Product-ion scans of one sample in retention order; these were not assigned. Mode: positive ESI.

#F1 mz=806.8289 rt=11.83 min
# Weak [0-10%]
244.1629,266.0188,267.0693,284.0557,302.1469,386.1201,402.1646,403.1048,547.2510,564.1531,647.2847,762.4352,787.2984
# Strong [10-100%]
384.1377,385.1352,545.1992,546.2004,645.2365,646.2283

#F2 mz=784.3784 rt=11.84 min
# Weak [0-10%]
363.2100,365.0843,412.2112,519.3347,537.4757,563.3527,669.0187,709.3031
# Strong [10-100%]
233.9481,244.1516,262.0508,297.0752,362.2048,395.2143,396.1411,411.1777,413.2349,483.2968,495.1632,523.0624,581.3401,582.2861,597.2334,599.2869,669.3257,670.3549,756.3228,765.4269

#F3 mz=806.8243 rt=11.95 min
# Weak [0-10%]
267.0801,284.1328,386.0837,402.1068,403.2538,532.2343,547.3048,563.2061,647.2582,776.5375,787.3978
# Strong [10-100%]
266.1135,384.1480,385.1411,545.2134,546.2131,645.2529,646.2289

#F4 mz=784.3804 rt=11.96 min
# Strong [10-100%]
244.1406,245.1305,262.0921,299.1272,327.1687,362.1705,395.2613,413.2409,478.1532,483.2665,487.2361,523.1616,541.2484,542.3486,574.2357,575.2175,581.3509,582.3021,597.3250,599.3892,645.2588,669.3870,750.3514,763.4040,764.4517,765.4318,766.5493,779.4214

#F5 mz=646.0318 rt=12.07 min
# Weak [0-10%]
231.0892,249.1145,311.1527,325.1363,326.1199,327.1237,343.0878,393.1807,395.2310,407.2060,409.1252,411.1912,425.0925,438.2375,457.2305,458.1794,587.3209,613.1791,614.1078,617.2112,619.2112,620.1730,644.2939
# Strong [10-100%]
437.1840,439.1657,440.1862,455.1594,615.2614

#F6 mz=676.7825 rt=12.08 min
# Weak [0-10%]
232.0663,236.0759,341.0366,368.1451,379.1353,437.1113,464.2144,487.2050,525.2769,550.3786,565.2351,587.2637,646.2762
# Strong [10-100%]
218.1041,336.1366,337.1700,350.1723,351.2129,354.1878,449.2324,453.1607,463.2812,469.1748,525.1262,549.2477,563.2482,564.2586,645.2100

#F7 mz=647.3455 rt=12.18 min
# Weak [0-10%]
231.0659,327.1861,343.2104,353.1599,395.1929,407.2094,408.1725,411.1101,423.1484,438.1779,471.2137,533.2467,573.2102,583.2811,587.1769,619.1807,619.3778,630.1993
# Strong [10-100%]
437.1763,439.2036,440.2317,441.3163,457.1308,465.1881,599.3053,615.1929,616.1656,617.2311

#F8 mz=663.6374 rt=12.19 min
# Weak [0-10%]
271.0396,344.1314,407.0681,419.2213,427.1826,454.1920,475.1760,487.1562
# Strong [10-100%]
313.0982,343.0436,381.1766,382.2610,439.2151,440.1822,441.1764,455.2038,456.1442,473.2021,511.1955,513.2676,549.1858,629.2611,630.1922,631.2463,632.2186,633.2081,635.2540,636.3156

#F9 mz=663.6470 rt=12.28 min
# Weak [0-10%]
247.0298,314.1631,382.1544,408.1255,411.2365,427.2518,451.2253,453.1450,454.1081,456.1949,457.1863,473.1414,479.2057,512.1761,603.1963,633.2767,636.2954
# Strong [10-100%]
313.1049,381.2292,407.1647,439.1788,440.2285,441.1956,455.1709,511.2205,631.2289,632.2487,635.2376

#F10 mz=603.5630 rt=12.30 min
# Weak [0-10%]
199.0874,230.0058,231.0349,257.0826,262.8660,299.0710,325.0589,326.1508,327.0903,335.1010,351.0999,363.1154,364.1154,367.1628,369.1398,414.1869,427.2094,428.2603,527.2130,539.1837,572.2119,573.1721,575.2192,585.3026
# Strong [10-100%]
395.1559,396.1027,413.1964,571.1999

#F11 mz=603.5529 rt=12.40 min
# Weak [0-10%]
199.0502,228.9887,230.0468,231.0610,273.1422,299.0911,325.1412,327.1805,351.1180,353.1169,363.1490,364.1530,367.1529,368.0514,381.0863,397.2361,414.1251,427.2166,428.1525,527.1348,572.2866,573.2071,576.2094
# Strong [10-100%]
395.1502,396.1713,413.1425,571.2256,575.2584

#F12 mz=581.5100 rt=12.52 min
# Weak [0-10%]
177.1219,209.0680,263.0849,273.1317,276.2505,277.6947,299.0169,313.1196,367.2201,447.3142,448.2501,471.1828,472.2112,519.0922,531.1854,550.3179
# Strong [10-100%]
203.0222,245.0641,277.0679,341.1471,342.1451,473.2737,489.2086,490.1643,499.1440,517.2220,518.1935,549.1627

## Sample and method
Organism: Fungi
MS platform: amaZon X
Study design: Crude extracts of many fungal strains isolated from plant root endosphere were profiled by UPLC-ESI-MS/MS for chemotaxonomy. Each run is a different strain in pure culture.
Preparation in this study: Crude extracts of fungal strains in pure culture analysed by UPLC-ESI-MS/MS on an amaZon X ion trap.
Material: crude extract of pure fungal culture
Method: UPLC-ESI-MS/MS, amaZon X
Setting: root endosphere isolate
Title: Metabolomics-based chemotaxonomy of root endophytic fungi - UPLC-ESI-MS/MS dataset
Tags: Endophytes, Fungi
MassIVE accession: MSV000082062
